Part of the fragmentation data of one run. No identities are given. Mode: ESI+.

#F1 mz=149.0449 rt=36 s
73.0471 44
75.0266 42
89.8632 14
91.0579 100
93.0373 52
121.0284 39
149.0443 44

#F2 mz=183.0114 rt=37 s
60.0561 19
69.9556 5
86.0350 6
126.9849 6
138.0536 7
140.0451 8
141.0480 15
154.0725 8
155.0797 45
183.0115 100

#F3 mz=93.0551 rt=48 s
57.0342 100
73.9338 3
75.0444 4
91.0549 15

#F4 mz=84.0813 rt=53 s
55.0549 10
56.0502 10
67.0549 1
84.0813 100

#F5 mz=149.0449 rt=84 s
65.0391 13
73.0474 49
75.0266 23
77.9192 7
91.0577 100
93.0373 55
121.0285 35
149.0444 67

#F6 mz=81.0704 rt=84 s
53.0392 26
56.9655 29
65.0391 8
79.0547 87
81.0704 100

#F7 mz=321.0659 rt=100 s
149.0120 9
154.9820 16
172.9929 10
180.9973 7
199.0084 41
211.0081 15
226.1556 7
228.9772 7
229.0186 100
246.9809 14

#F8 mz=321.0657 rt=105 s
149.0121 12
154.9819 20
168.9975 8
172.9933 6
180.9972 8
199.0077 47
211.0085 18
228.9698 6
229.0185 100
246.9789 12

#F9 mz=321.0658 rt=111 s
149.0127 12
154.9821 24
172.9924 8
180.9972 11
199.0083 41
211.0074 19
224.2048 8
228.9693 11
229.0187 100
246.9796 13

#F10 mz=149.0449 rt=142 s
65.0392 11
73.0472 41
75.0266 18
91.0578 100
93.0374 46
121.0285 34
149.0451 48

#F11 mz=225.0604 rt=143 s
84.0451 42
128.0698 33
211.0099 42
225.0634 100

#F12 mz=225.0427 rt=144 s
209.0297 3
211.0082 5
225.0426 100

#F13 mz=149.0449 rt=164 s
65.0392 20
73.0474 38
75.0267 27
89.8694 9
91.0578 100
93.0372 57
110.9576 8
121.0286 36
149.0444 46

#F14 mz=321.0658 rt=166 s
149.0120 8
154.9818 21
172.9926 15
199.0079 36
211.0073 22
221.0124 12
221.0379 13
228.9703 10
229.0186 100
246.9800 19

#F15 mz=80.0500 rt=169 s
53.0029 55
53.9981 10
67.0218 5
80.0500 100

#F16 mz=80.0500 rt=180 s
53.0029 64
53.9980 11
75.9082 7
80.0500 100

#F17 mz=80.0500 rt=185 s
53.0029 60
53.2439 4
53.9981 11
54.2858 4
66.2109 5
70.4249 5
74.2884 4
80.0500 100

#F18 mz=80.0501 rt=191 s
53.0029 66
53.9981 16
61.8790 5
63.5345 5
66.8133 5
67.6643 7
80.0500 100

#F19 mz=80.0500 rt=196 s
53.0029 73
53.9981 11
57.1616 6
57.8835 5
80.0500 100

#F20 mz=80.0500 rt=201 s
53.0029 63
53.9981 11
76.0267 6
80.0500 100

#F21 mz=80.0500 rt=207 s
53.0029 70
53.0649 6
53.9980 12
80.0500 100

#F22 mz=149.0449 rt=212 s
65.0390 20
73.0471 45
75.0266 33
75.8723 8
91.0579 100
93.0372 63
121.0285 38
121.0381 10
149.0450 59

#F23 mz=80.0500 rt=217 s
53.0029 62
53.9982 12
78.0087 4
80.0500 100

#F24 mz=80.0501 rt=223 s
53.0029 64
53.7999 5
53.9981 11
80.0500 100

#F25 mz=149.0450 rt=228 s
65.0390 15
73.0473 64
75.0265 33
91.0580 100
93.0373 53
121.0285 42
140.0575 11
149.0443 66

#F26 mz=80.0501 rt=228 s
51.0546 5
53.0029 78
53.9982 14
58.8881 5
80.0500 100

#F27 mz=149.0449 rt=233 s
65.0392 19
73.0475 52
75.0267 23
91.0580 100
93.0374 49
121.0289 45
121.0387 11
135.8796 13
149.0450 55

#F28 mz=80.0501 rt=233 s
52.0187 5
53.0029 73
53.9982 14
57.9313 5
80.0501 100

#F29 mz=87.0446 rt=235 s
53.0029 6
55.0550 9
56.9655 31
59.0498 11
67.0548 3
69.0705 100
70.0654 3
75.0104 4
84.0155 6
87.0446 76

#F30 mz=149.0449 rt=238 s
65.0391 7
73.0475 54
75.0267 30
91.0579 100
93.0373 42
93.0539 6
121.0285 29
121.0388 8
149.0448 56

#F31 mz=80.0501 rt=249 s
53.0029 59
53.9980 11
80.0500 100

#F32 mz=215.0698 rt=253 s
74.0970 46
83.0862 15
116.0530 8
179.1185 7
197.1293 32
198.1488 11
215.0698 100

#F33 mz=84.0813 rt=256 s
53.0032 8
55.0552 12
56.0504 17
60.0622 5
84.0813 100

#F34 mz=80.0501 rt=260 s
53.0029 57
53.9981 11
54.6877 4
54.6908 4
63.4171 4
65.3815 4
80.0500 100

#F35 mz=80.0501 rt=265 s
53.0029 66
53.2059 5
53.9981 11
72.3433 5
80.0501 100

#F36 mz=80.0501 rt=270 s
53.0029 74
53.9980 15
62.6585 4
68.7530 5
80.0500 100

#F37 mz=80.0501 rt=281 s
50.2445 4
51.7976 3
53.0029 78
53.9982 14
80.0501 100

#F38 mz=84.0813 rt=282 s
53.0029 12
56.0501 16
70.9183 5
84.0813 100

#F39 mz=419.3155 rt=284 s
52.0689 3
57.0706 43
71.0862 100
85.1017 47
94.8892 3
149.0234 87
246.0512 4

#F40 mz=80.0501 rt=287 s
53.0029 65
53.9981 10
80.0500 100

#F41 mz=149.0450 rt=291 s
65.0392 10
73.0475 43
75.0267 25
86.0903 9
91.0579 100
93.0377 42
121.0287 48
121.0388 15
149.0446 49

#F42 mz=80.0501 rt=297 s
53.0029 73
53.0394 4
53.9982 15
70.0166 3
71.9556 4
80.0500 100

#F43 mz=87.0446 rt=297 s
53.0030 6
55.0549 8
56.9655 33
59.0499 13
69.0705 100
70.0658 3
84.0153 5
87.0446 74

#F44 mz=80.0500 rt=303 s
53.0029 60
53.9982 11
72.5565 5
80.0500 100

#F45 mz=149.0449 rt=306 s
65.0392 16
73.0474 32
75.0264 24
91.0579 100
91.9797 8
93.0374 52
93.0701 8
121.0290 37
149.0441 46

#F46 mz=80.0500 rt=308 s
53.0029 66
53.9982 10
67.9576 3
80.0500 100

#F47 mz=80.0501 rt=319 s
50.0836 3
53.0029 61
53.2480 3
53.9981 11
59.2450 3
77.8662 3
80.0500 100

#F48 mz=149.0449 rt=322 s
65.0393 11
73.0472 40
75.0266 34
91.0579 100
93.0375 46
110.9236 9
121.0285 42
149.0447 46

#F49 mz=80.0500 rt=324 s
53.0029 69
53.9982 10
72.0388 3
80.0500 100

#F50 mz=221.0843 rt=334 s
73.0474 40
91.0578 100
111.0808 2
114.0739 5
207.0338 2
221.0845 12

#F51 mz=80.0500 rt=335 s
53.0029 63
53.9982 11
57.8131 3
67.5510 3
76.7673 3
80.0500 100

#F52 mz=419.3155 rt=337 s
57.0706 42
71.0862 100
85.1017 48
149.0235 89
211.0257 3
264.1506 3
279.7018 4

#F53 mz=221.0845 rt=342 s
73.0475 42
91.0579 100
178.8369 3
221.0845 14

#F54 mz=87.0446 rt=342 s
53.0029 7
55.0549 10
56.9655 39
59.0498 14
67.0548 4
69.0705 100
75.0103 5
84.0155 10
85.0070 3
87.0446 84

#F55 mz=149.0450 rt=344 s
50.9880 7
65.0393 12
73.0475 45
75.0266 31
81.0459 7
91.0579 100
93.0374 48
121.0287 46
121.0378 11
149.0447 49

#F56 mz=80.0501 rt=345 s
53.0029 69
53.9980 11
70.9658 3
80.0501 100

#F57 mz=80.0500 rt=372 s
53.0029 60
53.2878 3
53.9980 12
64.2577 3
68.7332 3
80.0500 100

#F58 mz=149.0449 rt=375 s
64.9053 10
65.0393 20
73.0472 53
75.0266 25
91.0578 100
93.0373 55
121.0283 38
149.0447 64

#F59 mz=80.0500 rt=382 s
53.0029 63
53.0295 4
53.9981 11
55.9950 3
80.0500 100

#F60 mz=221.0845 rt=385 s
73.0474 44
91.0578 100
100.8850 2
221.0843 13

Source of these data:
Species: Synechococcus elongatus
MS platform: Q Exactive HF
Preparation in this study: Cells extracted with 20% or 80% methanol; LC-MS/MS on a Q Exactive HF.
Strain: PCC 7942
Extract: 80% methanol
Genotype: cutA deletion
Dataset: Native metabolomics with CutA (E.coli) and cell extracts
